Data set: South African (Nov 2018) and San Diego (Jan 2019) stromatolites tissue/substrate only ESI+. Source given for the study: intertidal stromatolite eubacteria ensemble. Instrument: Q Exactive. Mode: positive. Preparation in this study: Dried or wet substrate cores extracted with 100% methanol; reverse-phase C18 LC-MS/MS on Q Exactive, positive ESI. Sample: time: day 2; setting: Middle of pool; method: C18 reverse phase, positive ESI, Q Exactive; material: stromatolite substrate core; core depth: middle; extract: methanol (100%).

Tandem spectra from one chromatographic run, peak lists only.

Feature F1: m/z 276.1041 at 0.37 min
+++ [> 33 %] | 200.085
++ [8–33 %] | 125.017	141.012	173.020	232.093	244.075	276.102
+ [≤ 8 %] | 138.055	185.098

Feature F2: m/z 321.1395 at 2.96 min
+++ [> 33 %] | 257.129	258.113	303.132	304.118
++ [8–33 %] | 229.134	230.118	285.124	286.107
+ [≤ 8 %] | 164.070	258.140

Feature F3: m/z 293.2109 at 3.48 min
+++ [> 33 %] | 81.070	107.086	133.101	275.200
++ [8–33 %] | 79.054	91.054	93.070	95.086	105.070	119.086	145.101	147.117	149.097	257.190

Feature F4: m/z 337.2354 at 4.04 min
+++ [> 33 %] | 337.233
++ [8–33 %] | 81.070	93.070	301.217
+ [≤ 8 %] | 79.054	91.054	99.081	117.070	119.086	131.085	133.101	135.080	145.101	185.132

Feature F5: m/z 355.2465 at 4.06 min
+++ [> 33 %] | 355.245
++ [8–33 %] | 79.054	81.070	91.054	93.070	95.085	99.080	117.070	119.086	131.085	145.101	147.117	159.117
+ [≤ 8 %] | 105.070

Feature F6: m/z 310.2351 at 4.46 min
+++ [> 33 %] | 310.235
++ [8–33 %] | 81.070	86.060	95.085
+ [≤ 8 %] | 83.883	88.957	117.858	119.891	181.200	292.264

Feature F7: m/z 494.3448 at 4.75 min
+++ [> 33 %] | 407.277	494.345
++ [8–33 %] | 391.282

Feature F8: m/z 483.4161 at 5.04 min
+++ [> 33 %] | 104.107	116.071	483.419
++ [8–33 %] | 105.110	158.081	396.309	406.333	424.342
+ [≤ 8 %] | 86.096	88.076	112.076	125.000	184.074	395.307

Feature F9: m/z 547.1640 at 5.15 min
+++ [> 33 %] | 491.175	519.169	547.164
++ [8–33 %] | 397.132	398.141
+ [≤ 8 %] | 343.224	396.131	490.167

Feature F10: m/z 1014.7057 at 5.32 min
+++ [> 33 %] | 435.308	522.376
++ [8–33 %] | 419.314
+ [≤ 8 %] | 522.454

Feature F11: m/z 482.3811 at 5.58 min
+++ [> 33 %] | 395.313	482.381
++ [8–33 %] | 379.318

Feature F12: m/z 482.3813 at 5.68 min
+++ [> 33 %] | 395.313
++ [8–33 %] | 379.318	482.381

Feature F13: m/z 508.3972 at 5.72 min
+++ [> 33 %] | 421.329
++ [8–33 %] | 405.334	508.397

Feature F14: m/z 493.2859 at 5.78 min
+++ [> 33 %] | 97.028	493.286
++ [8–33 %] | 194.999	237.010
+ [≤ 8 %] | 104.968	164.989

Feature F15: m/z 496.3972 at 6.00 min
+++ [> 33 %] | 409.328	496.398
++ [8–33 %] | 393.334

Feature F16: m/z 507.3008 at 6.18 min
+++ [> 33 %] | 97.028	507.301
++ [8–33 %] | 195.000	237.010
+ [≤ 8 %] | 104.968	122.978	164.989

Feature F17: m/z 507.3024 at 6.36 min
+++ [> 33 %] | 97.028	507.302
++ [8–33 %] | 194.999	237.010
+ [≤ 8 %] | 104.968	164.989

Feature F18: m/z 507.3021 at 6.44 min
+++ [> 33 %] | 97.028	507.302
++ [8–33 %] | 195.000	237.010
+ [≤ 8 %] | 104.968	164.989

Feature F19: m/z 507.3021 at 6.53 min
+++ [> 33 %] | 97.028	507.301
++ [8–33 %] | 194.999	237.010
+ [≤ 8 %] | 104.968	111.044	164.988

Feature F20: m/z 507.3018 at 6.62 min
+++ [> 33 %] | 97.028	507.302
++ [8–33 %] | 111.044	195.000	237.010
+ [≤ 8 %] | 122.978	138.973	164.989

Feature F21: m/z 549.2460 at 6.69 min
+++ [> 33 %] | 97.028	549.246
++ [8–33 %] | 421.238	493.260	521.254
+ [≤ 8 %] | 122.966	164.989	214.228	218.999	420.229	433.200	461.201	476.220	506.707

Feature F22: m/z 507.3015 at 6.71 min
+++ [> 33 %] | 97.028	507.301
++ [8–33 %] | 111.044	194.999	237.010
+ [≤ 8 %] | 104.968	164.989

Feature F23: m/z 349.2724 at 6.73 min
+++ [> 33 %] | 349.271
++ [8–33 %] | 165.127	317.248

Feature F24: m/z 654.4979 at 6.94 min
+++ [> 33 %] | 236.149	654.493
++ [8–33 %] | 91.867	390.247	500.390
+ [≤ 8 %] | 93.908	167.059	372.239	430.866	473.136	482.383

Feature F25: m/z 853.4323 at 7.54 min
+++ [> 33 %] | 220.034	377.143	785.446
++ [8–33 %] | 91.869	134.019	232.128	383.156	475.253	564.303	610.384	643.307	665.293
+ [≤ 8 %] | 333.121	431.950

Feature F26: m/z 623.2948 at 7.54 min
+++ [> 33 %] | 476.220	531.238	537.225	555.236	563.266	591.260
++ [8–33 %] | 91.868	425.887	457.842	521.254	545.256	549.246	559.221	565.362

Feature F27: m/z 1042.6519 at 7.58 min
+++ [> 33 %] | 510.487	528.498
++ [8–33 %] | 244.227	266.284	284.294
+ [≤ 8 %] | 95.085	254.285	492.477

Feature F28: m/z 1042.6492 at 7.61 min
+++ [> 33 %] | 510.487	528.498
++ [8–33 %] | 244.227	266.284	284.294
+ [≤ 8 %] | 91.869	95.086	109.101	254.285	492.474	510.564	686.525

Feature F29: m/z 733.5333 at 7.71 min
+++ [> 33 %] | 733.533
++ [8–33 %] | 184.073	378.263	660.520
+ [≤ 8 %] | 78.973	91.869	345.755

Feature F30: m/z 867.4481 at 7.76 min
+++ [> 33 %] | 220.034	799.460
++ [8–33 %] | 148.034	232.129	391.159	409.169	475.252	578.316	624.393	679.305
+ [≤ 8 %] | 210.050	311.135	333.119	763.406

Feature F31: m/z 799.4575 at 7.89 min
+++ [> 33 %] | 140.068	799.454
++ [8–33 %] | 91.867	141.071	311.137	397.173	481.269	539.309	741.414
+ [≤ 8 %] | 222.108	510.260	654.455	742.454	797.420

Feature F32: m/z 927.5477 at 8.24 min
+++ [> 33 %] | 571.218
++ [8–33 %] | 529.209	589.234	617.225	631.237	649.253
+ [≤ 8 %] | 89.025	89.875	634.225

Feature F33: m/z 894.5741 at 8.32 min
+++ [> 33 %] | 510.488	528.500
++ [8–33 %] | 95.085	244.227	266.284	284.295	492.478	539.242	540.243
+ [≤ 8 %] | 81.070	193.237	390.015	455.757	890.130

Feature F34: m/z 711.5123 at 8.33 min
+++ [> 33 %] | 711.512
++ [8–33 %] | 624.483	693.499
+ [≤ 8 %] | 91.868	97.970	119.983	209.043	496.297	546.450	564.459	588.460	606.472	617.368	649.513

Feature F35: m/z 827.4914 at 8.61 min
+++ [> 33 %] | 827.492
++ [8–33 %] | 311.136	397.173
+ [≤ 8 %] | 188.068	369.178	464.251	481.304	509.298	510.257	567.340	622.382	657.326	680.425	769.450

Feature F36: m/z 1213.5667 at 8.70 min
+++ [> 33 %] | 607.291
++ [8–33 %] | 547.268	629.273
+ [≤ 8 %] | 83.873	170.947	546.767	617.037	709.769	1004.431

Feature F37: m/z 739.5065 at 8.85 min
+++ [> 33 %] | 739.506
++ [8–33 %] | 592.454	610.464
+ [≤ 8 %] | 152.032	306.204	343.261	404.997	453.258	564.460	574.443

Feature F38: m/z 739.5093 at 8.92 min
+++ [> 33 %] | 739.508
++ [8–33 %] | 592.455
+ [≤ 8 %] | 155.134	228.840	249.929	306.203	311.685	453.259	564.458	610.459

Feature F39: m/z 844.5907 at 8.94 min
+++ [> 33 %] | 347.219	723.516
++ [8–33 %] | 459.271	727.506	757.524
+ [≤ 8 %] | 140.069	202.799	352.107	387.251	699.518

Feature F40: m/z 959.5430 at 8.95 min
+++ [> 33 %] | 607.203	639.230
++ [8–33 %] | 444.213	507.220	563.216	576.205	589.194	621.219	649.233	681.250
+ [≤ 8 %] | 240.269	519.291	575.214	639.133

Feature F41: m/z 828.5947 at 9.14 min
+++ [> 33 %] | 741.526
++ [8–33 %] | 347.219	828.596
+ [≤ 8 %] | 113.059	459.273	587.432	725.531

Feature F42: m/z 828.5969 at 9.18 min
+++ [> 33 %] | 741.527
++ [8–33 %] | 347.220	459.273	725.524	828.592
+ [≤ 8 %] | 91.865	184.073	587.428	718.179	769.529

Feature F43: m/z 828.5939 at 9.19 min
+++ [> 33 %] | 347.218	741.526
++ [8–33 %] | 828.592
+ [≤ 8 %] | 85.029	101.094	300.330	459.275	587.429	630.638	685.500	703.778

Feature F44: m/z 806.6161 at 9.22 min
+++ [> 33 %] | 236.149	788.602
++ [8–33 %] | 144.102	482.384	500.395	524.356	806.609
+ [≤ 8 %] | 162.112	506.343

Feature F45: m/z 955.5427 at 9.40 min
+++ [> 33 %] | 513.177	523.154	555.187	572.191	627.209	645.218
++ [8–33 %] | 551.192	609.199	677.242
+ [≤ 8 %] | 550.187	567.187	573.193	595.182

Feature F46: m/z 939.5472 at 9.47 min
+++ [> 33 %] | 556.195	629.224
++ [8–33 %] | 497.182	569.202
+ [≤ 8 %] | 661.248

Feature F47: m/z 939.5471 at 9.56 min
+++ [> 33 %] | 556.195	629.224
++ [8–33 %] | 497.182
+ [≤ 8 %] | 569.203

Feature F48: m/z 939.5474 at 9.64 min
+++ [> 33 %] | 556.195	629.224
++ [8–33 %] | 497.182
+ [≤ 8 %] | 569.203

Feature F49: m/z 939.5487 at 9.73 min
+++ [> 33 %] | 556.195	629.224
++ [8–33 %] | 497.182
+ [≤ 8 %] | 569.204	661.249

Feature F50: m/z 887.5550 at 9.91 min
+++ [> 33 %] | 609.259
++ [8–33 %] | 463.201	608.271

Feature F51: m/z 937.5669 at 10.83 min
+++ [> 33 %] | 617.260
++ [8–33 %] | 529.243	557.237	585.232	895.550
+ [≤ 8 %] | 551.332	589.263	855.198

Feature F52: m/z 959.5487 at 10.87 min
+++ [> 33 %] | 545.215	649.226
++ [8–33 %] | 523.233	563.226	599.250	605.237	681.252	959.550
+ [≤ 8 %] | 487.172	502.200	527.204	530.191	567.226	589.203

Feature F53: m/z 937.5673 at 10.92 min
+++ [> 33 %] | 617.260
++ [8–33 %] | 529.248	557.239	895.557
+ [≤ 8 %] | 282.136	297.160	544.230	585.234	589.266	602.235

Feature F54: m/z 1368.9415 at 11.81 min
+++ [> 33 %] | 439.203	495.265	551.328	607.391	663.454
++ [8–33 %] | 383.142
+ [≤ 8 %] | 91.865	595.867	874.275

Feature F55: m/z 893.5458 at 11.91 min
+++ [> 33 %] | 539.241	615.241
++ [8–33 %] | 481.186	482.189	614.239
+ [≤ 8 %] | 510.199	555.222

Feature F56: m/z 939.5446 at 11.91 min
+++ [> 33 %] | 574.241
++ [8–33 %] | 501.210	524.201	541.211	542.211	573.230	629.230	660.238	661.244
+ [≤ 8 %] | 116.102	469.189	502.832	523.195	525.210

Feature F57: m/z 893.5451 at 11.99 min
+++ [> 33 %] | 539.241	615.240
++ [8–33 %] | 481.187	482.190	614.237
+ [≤ 8 %] | 555.220	893.551

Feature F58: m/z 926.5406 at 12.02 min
+++ [> 33 %] | 529.209	543.188	616.216
++ [8–33 %] | 512.207	648.239
+ [≤ 8 %] | 226.068	380.761	497.174

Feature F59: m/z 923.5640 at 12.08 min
+++ [> 33 %] | 537.226	645.268
++ [8–33 %] | 569.257	581.215	613.243	923.562
+ [≤ 8 %] | 126.981	177.781	269.871	282.227

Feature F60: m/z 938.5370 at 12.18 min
+++ [> 33 %] | 601.229
++ [8–33 %] | 513.174	525.213	555.188
+ [≤ 8 %] | 469.185	527.194	628.216	660.320

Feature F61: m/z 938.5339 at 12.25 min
+++ [> 33 %] | 601.229
++ [8–33 %] | 513.178	525.213	555.190	660.327
+ [≤ 8 %] | 469.190	527.189	879.518

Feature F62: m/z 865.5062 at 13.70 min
+++ [> 33 %] | 583.250	865.506
++ [8–33 %] | 270.986	329.029	609.267
+ [≤ 8 %] | 100.140	166.112	198.964	309.778	327.226	707.327

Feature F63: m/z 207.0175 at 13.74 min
+++ [> 33 %] | 115.964
++ [8–33 %] | 133.975	165.991	184.001
+ [≤ 8 %] | 116.972	156.991	165.113
